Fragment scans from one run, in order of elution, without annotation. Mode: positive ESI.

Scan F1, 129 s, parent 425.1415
Large, 33-100%: 425.1393 | Medium, 8-33%: 223.1387 | Small, 0-8%: 163.0326 293.1011 294.0999

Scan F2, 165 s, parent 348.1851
Large, 33-100%: 123.0427 222.1106 293.1837 | Medium, 8-33%: 124.0460 165.0519 223.1144 294.1870 | Small, 0-8%: 129.1372 137.0580 303.0474

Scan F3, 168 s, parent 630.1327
Large, 33-100%: 303.0478 331.0964 | Medium, 8-33%: 201.0045 304.0480 325.0287 340.9961 359.0023 377.0151 485.0357 627.3147

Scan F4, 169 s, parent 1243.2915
Large, 33-100%: 633.1414 634.1412 | Medium, 8-33%: 303.0484 331.0971 | Small, 0-8%: 325.0278 332.1039 629.0441 631.0902 635.1420 649.1042

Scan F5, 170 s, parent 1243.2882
Large, 33-100%: 633.1407 634.1446 | Medium, 8-33%: 303.0464 331.0968 635.1464 | Small, 0-8%: 201.0091 304.0521 487.0718 629.0507 630.0437

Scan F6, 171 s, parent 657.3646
Large, 33-100%: 657.3637 | Medium, 8-33%: 315.0441 | Small, 0-8%: 177.0524 219.1031 316.0527

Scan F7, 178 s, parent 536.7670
Large, 33-100%: 457.7037 527.7606 528.2617 | Medium, 8-33%: 337.1124 414.3354 457.2045 458.2050 526.7554 527.2549 528.7630

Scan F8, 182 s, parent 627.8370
Large, 33-100%: 457.2046 457.7050 527.7609 528.2622 | Medium, 8-33%: 161.1300 317.0630 458.2059 528.7623 536.7675 576.3890

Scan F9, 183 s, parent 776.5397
Large, 33-100%: 576.3870 577.3882 | Medium, 8-33%: 255.2076 256.2111 435.2713 592.3809 594.3984 | Small, 0-8%: 436.2772 578.3885 595.4017

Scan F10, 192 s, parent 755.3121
Large, 33-100%: 368.0988 369.1053 401.1318 566.2112 | Medium, 8-33%: 315.0923 347.1221 400.1231 528.7692 534.1843 567.2155

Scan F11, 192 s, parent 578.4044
Large, 33-100%: 578.4041 | Medium, 8-33%: 255.2084 | Small, 0-8%: 114.0895 147.1146 161.1303 256.2119 273.2193 435.2727 560.3928 561.3947

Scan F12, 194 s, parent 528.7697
Large, 33-100%: 528.7699 | Medium, 8-33%: 145.0478 416.3506 457.2056 | Small, 0-8%: 163.0584 207.0623 255.2097 432.3471 457.7019 519.7632

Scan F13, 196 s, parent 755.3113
Large, 33-100%: 369.1054 400.1228 401.1320 566.2114 | Medium, 8-33%: 347.1209 368.0967 370.1078 402.1307 534.1847 567.2150

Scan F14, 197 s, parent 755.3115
Large, 33-100%: 369.1058 401.1308 566.2123 | Medium, 8-33%: 315.0960 347.1208 368.0988 370.1097 400.1241 534.1839 567.2137

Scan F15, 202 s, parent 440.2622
Large, 33-100%: 306.1526 | Medium, 8-33%: 93.0689 144.0995 288.1421 307.1561 397.1807 440.2650 | Small, 0-8%: 246.1342 289.1436 308.1606

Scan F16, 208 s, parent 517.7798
Large, 33-100%: 416.3522 | Medium, 8-33%: 145.0481 163.0584 255.2092 417.3549 | Small, 0-8%: 97.0275 115.0376 127.0376 133.0478 273.2195

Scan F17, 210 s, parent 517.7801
Large, 33-100%: 416.3524 | Medium, 8-33%: 145.0481 163.0582 255.2098 417.3552 | Small, 0-8%: 97.0277 115.0379 127.0375 133.0482 418.3581

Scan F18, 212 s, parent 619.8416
Large, 33-100%: 528.7711 529.2721 | Medium, 8-33%: 457.2046 529.7724 540.0052 | Small, 0-8%: 145.0479 163.0583 519.7628 558.0168 578.4031

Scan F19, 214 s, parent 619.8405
Large, 33-100%: 528.7701 529.2716 | Medium, 8-33%: 163.0582 457.2028 477.9868 529.7715 540.0048 558.0160 | Small, 0-8%: 145.0475 578.4033

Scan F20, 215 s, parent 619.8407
Large, 33-100%: 528.7703 529.2719 540.0036 | Medium, 8-33%: 163.0580 393.9698 457.2036 477.9872 529.7717 558.0146 578.4048

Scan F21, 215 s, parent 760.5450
Large, 33-100%: 578.4030 | Medium, 8-33%: 255.2082 579.4076 580.4091 | Small, 0-8%: 147.1147 165.0881 435.2704 528.7769 560.3889 576.3881

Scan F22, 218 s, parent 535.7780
Large, 33-100%: 535.7772 | Medium, 8-33%: 430.3645 457.7048 526.7692 | Small, 0-8%: 127.0359 161.1277 163.0579 416.3563 457.2011 527.2727

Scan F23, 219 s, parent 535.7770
Large, 33-100%: 535.7765 | Medium, 8-33%: 430.3649 | Small, 0-8%: 140.1372 145.0487 161.1297 163.0572 255.2079 457.2044 457.7052 526.7686

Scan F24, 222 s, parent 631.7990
Large, 33-100%: 207.0634 631.7974 | Medium, 8-33%: 161.1305 175.0372 255.2065 416.3489 417.3543 560.2361 622.7909 623.2958

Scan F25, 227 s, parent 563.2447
Large, 33-100%: 519.2539 563.2457 | Medium, 8-33%: 315.1891 477.2453 520.2571 | Small, 0-8%: 243.0457 357.1980 366.1656 459.2335 545.2281

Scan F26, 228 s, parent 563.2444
Large, 33-100%: 519.2543 563.2455 | Medium, 8-33%: 315.1909 410.1464 477.2474 520.2573 | Small, 0-8%: 357.2029 366.1581 501.2369 545.2344

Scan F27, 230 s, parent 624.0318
Large, 33-100%: 622.0283 | Medium, 8-33%: 540.0043 | Small, 0-8%: 393.9702 413.9739 415.9708 455.9828 475.9918 477.9891 541.0071 558.0136

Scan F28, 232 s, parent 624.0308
Large, 33-100%: 622.0281 | Medium, 8-33%: 540.0042 | Small, 0-8%: 331.9514 393.9669 413.9742 455.9854 475.9916 477.9883 558.0156 624.0305

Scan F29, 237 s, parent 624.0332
Large, 33-100%: 622.0284 | Medium, 8-33%: 540.0049 | Small, 0-8%: 393.9698 413.9727 415.9705 455.9878 475.9905 477.9879 558.0146 624.0317

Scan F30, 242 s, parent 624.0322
Large, 33-100%: 622.0289 | Medium, 8-33%: 540.0051 | Small, 0-8%: 331.9536 393.9698 415.9702 455.9851 475.9920 477.9875 558.0132 624.0337

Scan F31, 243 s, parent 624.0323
Large, 33-100%: 622.0289 | Medium, 8-33%: 540.0045 | Small, 0-8%: 269.9346 393.9673 413.9717 415.9719 475.9918 477.9866 558.0161 624.0308

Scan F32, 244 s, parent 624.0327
Large, 33-100%: 622.0285 | Medium, 8-33%: 540.0046 | Small, 0-8%: 331.9504 393.9693 413.9759 415.9725 455.9837 475.9913 477.9861 558.0144

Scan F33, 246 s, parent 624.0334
Large, 33-100%: 622.0286 | Medium, 8-33%: 540.0057 | Small, 0-8%: 393.9689 413.9742 415.9704 455.9842 475.9907 477.9887 558.0154 624.0321

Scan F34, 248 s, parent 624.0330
Large, 33-100%: 622.0278 | Medium, 8-33%: 540.0036 | Small, 0-8%: 331.9520 393.9688 413.9741 415.9693 455.9832 475.9925 477.9864 558.0146

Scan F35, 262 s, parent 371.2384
Large, 33-100%: 371.2388 | Medium, 8-33%: 329.1924 | Small, 0-8%: 288.4771 297.4843 331.1933

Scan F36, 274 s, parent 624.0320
Large, 33-100%: 622.0288 | Medium, 8-33%: 540.0057 | Small, 0-8%: 331.9533 393.9688 413.9768 415.9710 475.9916 477.9877 558.0145 624.0339

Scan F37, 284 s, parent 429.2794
Large, 33-100%: 188.1413 429.2809 | Medium, 8-33%: 105.0680 189.1447 387.2331 | Small, 0-8%: 119.0860 161.1323

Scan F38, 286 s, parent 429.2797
Large, 33-100%: 188.1420 429.2798 | Medium, 8-33%: 105.0692 387.2352 | Small, 0-8%: 161.1321 189.1430

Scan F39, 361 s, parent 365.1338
Large, 33-100%: 365.1330 | Medium, 8-33%: 203.0493

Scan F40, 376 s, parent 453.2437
Large, 33-100%: 157.0837 199.0943 453.2465 | Medium, 8-33%: 139.0731 238.1424 281.0959 341.1182 393.2241 | Small, 0-8%: 266.1402 437.1956

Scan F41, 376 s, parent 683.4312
Large, 33-100%: 683.4353 | Small, 0-8%: 109.1002 573.4850

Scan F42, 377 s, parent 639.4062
Large, 33-100%: 639.4067 | Small, 0-8%: 639.3291

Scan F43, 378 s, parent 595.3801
Large, 33-100%: 595.3812 | Small, 0-8%: 221.1128 239.1263 281.1379 299.1454 416.2475 535.2833

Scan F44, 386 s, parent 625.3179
Large, 33-100%: 622.0273 623.0295 | Medium, 8-33%: 191.1051 251.1254 540.0055 | Small, 0-8%: 209.1154 477.9905 541.0059 558.0157 625.3207

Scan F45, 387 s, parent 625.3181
Large, 33-100%: 622.0282 | Medium, 8-33%: 191.1045 209.1147 251.1252 540.0028 623.0322 625.3204 | Small, 0-8%: 393.9682 475.9949 477.9874

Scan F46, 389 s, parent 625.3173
Large, 33-100%: 622.0294 623.0307 | Medium, 8-33%: 191.1051 251.1257 540.0039 625.3164 | Small, 0-8%: 209.1142 541.0078 558.0187 565.2975

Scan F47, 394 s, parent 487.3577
Large, 33-100%: 487.3581 | Small, 0-8%: 239.1307 273.1224 312.1820 313.1837 375.1802 424.3005

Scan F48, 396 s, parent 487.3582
Large, 33-100%: 487.3583 | Small, 0-8%: 312.1802 313.2754 424.3114

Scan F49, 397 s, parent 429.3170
Large, 33-100%: 429.3173 | Medium, 8-33%: 311.2924 | Small, 0-8%: 312.2934

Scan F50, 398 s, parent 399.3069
Large, 33-100%: 399.3065 | Small, 0-8%: 366.4054

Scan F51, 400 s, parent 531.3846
Large, 33-100%: 531.3841 | Small, 0-8%: 365.1929

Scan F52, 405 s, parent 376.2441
Large, 33-100%: 376.2451 | Medium, 8-33%: 264.1188 316.2229 | Small, 0-8%: 143.0830 164.1043 182.1131 204.0954 265.1235

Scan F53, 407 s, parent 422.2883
Large, 33-100%: 250.1418 422.2880 | Medium, 8-33%: 129.0167 147.1146 185.0760 208.1319 209.1149 251.1449 310.1619 365.1892

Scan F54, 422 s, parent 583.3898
Large, 33-100%: 583.3910 | Medium, 8-33%: 175.1305 389.2486 447.2902 | Small, 0-8%: 331.2062 468.3832 505.3311

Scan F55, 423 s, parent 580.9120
Large, 33-100%: 109.0997 169.0231 175.1319 239.2367 313.1941 313.2723 389.2491 447.2897 467.3743 468.3735

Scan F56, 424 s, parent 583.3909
Large, 33-100%: 583.3901 | Medium, 8-33%: 389.2546 | Small, 0-8%: 115.0758 175.1276 331.2050 447.2906 448.2871 558.0122 563.3705

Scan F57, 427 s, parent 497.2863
Large, 33-100%: 497.2867 | Medium, 8-33%: 495.2914 | Small, 0-8%: 185.0796 383.1638

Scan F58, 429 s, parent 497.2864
Large, 33-100%: 185.0779 495.2900 497.2853 | Medium, 8-33%: 121.0616 139.0744 167.0685 323.1439 383.1664 435.2684 | Small, 0-8%: 186.0838

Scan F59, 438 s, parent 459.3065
Large, 33-100%: 459.3073 | Medium, 8-33%: 457.3470 | Small, 0-8%: 378.3044

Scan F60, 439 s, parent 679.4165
Large, 33-100%: 679.4171 | Small, 0-8%: 219.1721 267.1214 268.1236 269.1243 291.1667 323.1839 324.1894 561.3425 677.3958

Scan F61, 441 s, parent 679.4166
Large, 33-100%: 679.4160 | Small, 0-8%: 184.0723 251.1245 267.1241 621.3615 677.3970

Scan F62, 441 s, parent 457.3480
Large, 33-100%: 457.3481 | Small, 0-8%: 177.1600

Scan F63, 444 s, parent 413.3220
Large, 33-100%: 413.3208 | Medium, 8-33%: 172.0578 190.0666 | Small, 0-8%: 162.0724

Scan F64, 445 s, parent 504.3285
Large, 33-100%: 504.3287 | Medium, 8-33%: 236.1265 392.2034 | Small, 0-8%: 179.0683 181.1186 197.0788 253.1430 332.1802 393.2067 444.3072

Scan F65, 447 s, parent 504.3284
Large, 33-100%: 504.3287 | Medium, 8-33%: 197.0789 236.1263 392.2020 444.3078 502.3110 | Small, 0-8%: 181.1200 208.1315 332.1834 390.1876

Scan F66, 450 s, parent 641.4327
Large, 33-100%: 641.4326 | Medium, 8-33%: 447.2884 505.3342 | Small, 0-8%: 117.0920 389.2470 531.4104 563.3742

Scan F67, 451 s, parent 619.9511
Large, 33-100%: 477.9888 540.0037 | Medium, 8-33%: 269.9341 393.9695 413.9765 415.9708 455.9825 475.9912 507.3976 558.0167

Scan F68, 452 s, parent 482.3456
Large, 33-100%: 190.1210 236.1259 254.1380 | Medium, 8-33%: 163.1104 208.1296 218.1168 237.1295 | Small, 0-8%: 162.1250 181.1213 255.1422

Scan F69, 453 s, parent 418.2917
Large, 33-100%: 418.2917 | Medium, 8-33%: 306.1649 | Small, 0-8%: 304.1497 307.1685 416.2747

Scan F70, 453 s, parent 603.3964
Large, 33-100%: 603.3954 | Medium, 8-33%: 223.1412 325.2088 361.2043 409.2689 491.2701 491.3679 543.3749 544.3776 | Small, 0-8%: 334.1349

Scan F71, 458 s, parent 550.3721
Large, 33-100%: 258.1471 276.1576 322.1628 378.2237 550.3720 | Medium, 8-33%: 217.1204 235.1304 277.1625 379.2275 434.2878

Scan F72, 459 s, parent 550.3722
Large, 33-100%: 217.1201 235.1298 258.1475 276.1573 322.1636 336.1793 378.2241 550.3712 | Medium, 8-33%: 277.1607 434.2878

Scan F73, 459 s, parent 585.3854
Large, 33-100%: 421.2532 585.3853 | Medium, 8-33%: 237.1079 278.1351 289.1893 293.1680 317.1821 318.1898 422.2587 473.2628

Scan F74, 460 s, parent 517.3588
Large, 33-100%: 517.3582 | Medium, 8-33%: 275.1713 303.1666 405.2328 515.3923 | Small, 0-8%: 293.1758 406.2228 458.3274 490.3495 515.3480

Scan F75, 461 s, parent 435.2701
Large, 33-100%: 435.2693 | Medium, 8-33%: 323.1438 | Small, 0-8%: 324.1446

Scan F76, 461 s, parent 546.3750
Large, 33-100%: 546.3738 | Medium, 8-33%: 276.1568 378.2266 434.2488 | Small, 0-8%: 149.0959 190.1232 217.1215 258.1451 435.2575 544.3683

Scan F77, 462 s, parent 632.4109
Large, 33-100%: 632.4120 | Medium, 8-33%: 348.1400 460.2643 461.2669 520.2868 572.3885 573.3914 | Small, 0-8%: 251.0880 408.1612 518.2708

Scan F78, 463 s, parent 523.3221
Large, 33-100%: 523.3229 | Medium, 8-33%: 264.1212 521.3083 | Small, 0-8%: 190.1283 192.1327 262.1021 279.1336 391.2569 411.1982 467.2661

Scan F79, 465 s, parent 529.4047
Large, 33-100%: 529.4056 | Small, 0-8%: 147.1141 183.0620 211.0577 229.0668

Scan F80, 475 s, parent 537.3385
Large, 33-100%: 537.3381 | Medium, 8-33%: 213.0743 236.1256 254.1371 425.2138 477.3152 535.3217 | Small, 0-8%: 193.0488 255.1396 296.1480

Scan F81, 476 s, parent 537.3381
Large, 33-100%: 213.0738 537.3373 | Medium, 8-33%: 195.0636 236.1254 254.1357 477.3147 535.3220 | Small, 0-8%: 149.0590 167.0681 423.1971

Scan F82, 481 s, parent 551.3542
Large, 33-100%: 551.3544 | Medium, 8-33%: 185.0776 439.2281 549.3369 | Small, 0-8%: 167.0670 218.1507 267.0797 327.1063 440.2328 491.3308

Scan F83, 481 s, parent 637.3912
Large, 33-100%: 211.0947 637.3928 | Medium, 8-33%: 209.0780 212.0975 251.0878 271.1134 465.2438 577.3695 635.3721 | Small, 0-8%: 292.1486

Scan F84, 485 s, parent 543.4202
Large, 33-100%: 543.4218 | Medium, 8-33%: 156.0643 183.0634 185.0783 258.1317 370.2566 482.3810 483.3810 | Small, 0-8%: 165.0538 167.0710

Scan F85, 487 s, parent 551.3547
Large, 33-100%: 185.0789 551.3549 | Medium, 8-33%: 139.0742 167.0678 379.2075 491.3315 549.3376 | Small, 0-8%: 437.2135 439.2285 492.3357

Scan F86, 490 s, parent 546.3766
Large, 33-100%: 546.3751 | Medium, 8-33%: 137.0577 165.0508 183.0625 432.2336 434.2490 489.3160 544.3604 | Small, 0-8%: 185.0769 435.2513

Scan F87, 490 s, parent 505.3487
Large, 33-100%: 505.3475 | Medium, 8-33%: 393.2204 503.3325 | Small, 0-8%: 394.2227

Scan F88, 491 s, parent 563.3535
Large, 33-100%: 197.0786 563.3544 | Medium, 8-33%: 169.0835 179.0684 311.2220 391.2076 503.3312 504.3339 505.3475 | Small, 0-8%: 392.2113

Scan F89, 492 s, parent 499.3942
Large, 33-100%: 499.3949 | Medium, 8-33%: 223.0933 | Small, 0-8%: 179.0692 221.0783 239.0870 240.0909 241.1079 497.3726

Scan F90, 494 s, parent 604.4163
Large, 33-100%: 547.2701 | Medium, 8-33%: 461.2321 548.2726 | Small, 0-8%: 447.2161 459.2160 460.2248 505.2219 575.2632 578.2493 579.2928

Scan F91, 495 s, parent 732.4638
Large, 33-100%: 732.4617 | Medium, 8-33%: 133.0634 260.1634 288.1567 306.1715 307.1699 560.3152 612.4177 672.4402 673.4453

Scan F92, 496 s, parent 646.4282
Large, 33-100%: 646.4279 | Medium, 8-33%: 234.1466 262.1412 280.1512 474.2806 534.3015 586.4042 587.4084 | Small, 0-8%: 235.1495 362.1553

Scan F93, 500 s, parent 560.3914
Large, 33-100%: 560.3912 | Medium, 8-33%: 197.0783 236.1263 388.2451 448.2644 500.3699 558.3751 | Small, 0-8%: 254.1368 305.1710 501.3719

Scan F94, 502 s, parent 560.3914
Large, 33-100%: 560.3915 | Medium, 8-33%: 236.1258 254.1366 388.2436 448.2659 500.3691 | Small, 0-8%: 190.1206 305.1689 501.3719 558.3738

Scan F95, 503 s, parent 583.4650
Large, 33-100%: 238.1050 | Medium, 8-33%: 207.1305 236.1305 239.1087 256.1134 296.1858 368.2429 | Small, 0-8%: 210.1119 278.1733 468.3770

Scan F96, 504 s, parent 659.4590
Large, 33-100%: 659.4594 | Medium, 8-33%: 269.1464 333.1410 353.2048 381.2732 417.2708 465.3302 547.3328 599.4365 600.4399

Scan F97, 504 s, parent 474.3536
Large, 33-100%: 474.3543 | Medium, 8-33%: 362.2286 | Small, 0-8%: 155.0693 171.0621 197.0795 232.0938 234.1110 250.1017 363.2308 472.3345

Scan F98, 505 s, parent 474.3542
Large, 33-100%: 474.3539 | Medium, 8-33%: 362.2279 | Small, 0-8%: 183.0636 248.0917 250.1026 305.1318 360.2120 361.1932 363.2315 472.3327

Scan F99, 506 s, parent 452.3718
Large, 33-100%: 413.2652 | Medium, 8-33%: 136.1106 164.1039 210.1108 301.1387 414.2691 | Small, 0-8%: 150.0884 171.0034 182.1144 189.0127

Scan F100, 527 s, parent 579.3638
Large, 33-100%: 467.3704 | Medium, 8-33%: 109.0997 155.1046 169.0234 229.1406 239.2360 468.3739 | Small, 0-8%: 240.2350 313.2734 469.3832

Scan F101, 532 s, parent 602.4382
Large, 33-100%: 602.4373 | Medium, 8-33%: 488.2958 490.3123 600.4206 | Small, 0-8%: 376.1708 378.1858 489.2986 491.3148 492.3174 493.3891

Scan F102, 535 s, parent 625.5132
Large, 33-100%: 622.0280 623.0298 | Medium, 8-33%: 477.9884 540.0038 | Small, 0-8%: 288.9272 393.9678 415.9731 475.9909 541.0053 558.0152

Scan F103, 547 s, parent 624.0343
Large, 33-100%: 622.0286 | Medium, 8-33%: 477.9871 540.0058 558.0156 | Small, 0-8%: 331.9530 393.9661 413.9743 455.9848 475.9946 624.0295

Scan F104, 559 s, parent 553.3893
Large, 33-100%: 313.1789 553.3890 | Medium, 8-33%: 314.1824 | Small, 0-8%: 263.1960 312.1701 315.1759

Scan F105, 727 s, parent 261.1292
Large, 33-100%: 261.1299 | Small, 0-8%: 138.1019

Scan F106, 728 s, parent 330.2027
Large, 33-100%: 165.1115 207.1225 | Medium, 8-33%: 124.0852 148.0851 166.0972 189.1138 190.0959 230.1378 231.1235 | Small, 0-8%: 208.1227

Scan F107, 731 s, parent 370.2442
Large, 33-100%: 124.0858 | Medium, 8-33%: 148.0866 165.1133 247.1641 312.1927 | Small, 0-8%: 125.0865 189.1154 206.1376 254.1363 271.1678

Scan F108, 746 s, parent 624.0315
Large, 33-100%: 622.0293 | Medium, 8-33%: 540.0046 | Small, 0-8%: 393.9697 455.9855 475.9909 477.9870 558.0145 624.0358

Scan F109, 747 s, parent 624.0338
Large, 33-100%: 622.0284 | Medium, 8-33%: 540.0045 | Small, 0-8%: 393.9661 413.9744 455.9845 475.9926 477.9884 558.0152

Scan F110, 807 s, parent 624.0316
Large, 33-100%: 622.0281 | Medium, 8-33%: 540.0044 | Small, 0-8%: 393.9685 415.9712 455.9846 475.9915 477.9879 541.0059 558.0126 624.0314

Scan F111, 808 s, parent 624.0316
Large, 33-100%: 622.0287 | Medium, 8-33%: 540.0042 | Small, 0-8%: 393.9679 413.9739 455.9849 475.9920 477.9864 541.0045 558.0154 624.0323

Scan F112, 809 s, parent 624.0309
Large, 33-100%: 622.0283 | Medium, 8-33%: 540.0043 | Small, 0-8%: 393.9679 413.9736 415.9704 455.9851 475.9916 477.9873 541.0043 558.0165

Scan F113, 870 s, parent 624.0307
Large, 33-100%: 622.0285 | Medium, 8-33%: 540.0054 | Small, 0-8%: 331.9508 393.9678 413.9741 455.9868 475.9911 477.9864 558.0140 624.0303

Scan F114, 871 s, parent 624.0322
Large, 33-100%: 622.0283 | Medium, 8-33%: 540.0044 | Small, 0-8%: 393.9679 413.9749 415.9709 455.9846 475.9902 477.9861 558.0141 624.0307

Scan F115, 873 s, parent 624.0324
Large, 33-100%: 622.0286 | Medium, 8-33%: 540.0041 | Small, 0-8%: 393.9677 413.9753 415.9710 455.9849 475.9906 477.9879 558.0139 624.0318

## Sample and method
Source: Solanum lycopersicum
Acquired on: maXis
Study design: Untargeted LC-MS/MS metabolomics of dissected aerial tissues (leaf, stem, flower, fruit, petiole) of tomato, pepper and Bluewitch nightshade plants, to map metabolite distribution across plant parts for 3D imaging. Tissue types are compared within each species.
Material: stem
Method: maXis QTOF, C18, positive mode
Dataset: 3D Nightshade MaXis
Repository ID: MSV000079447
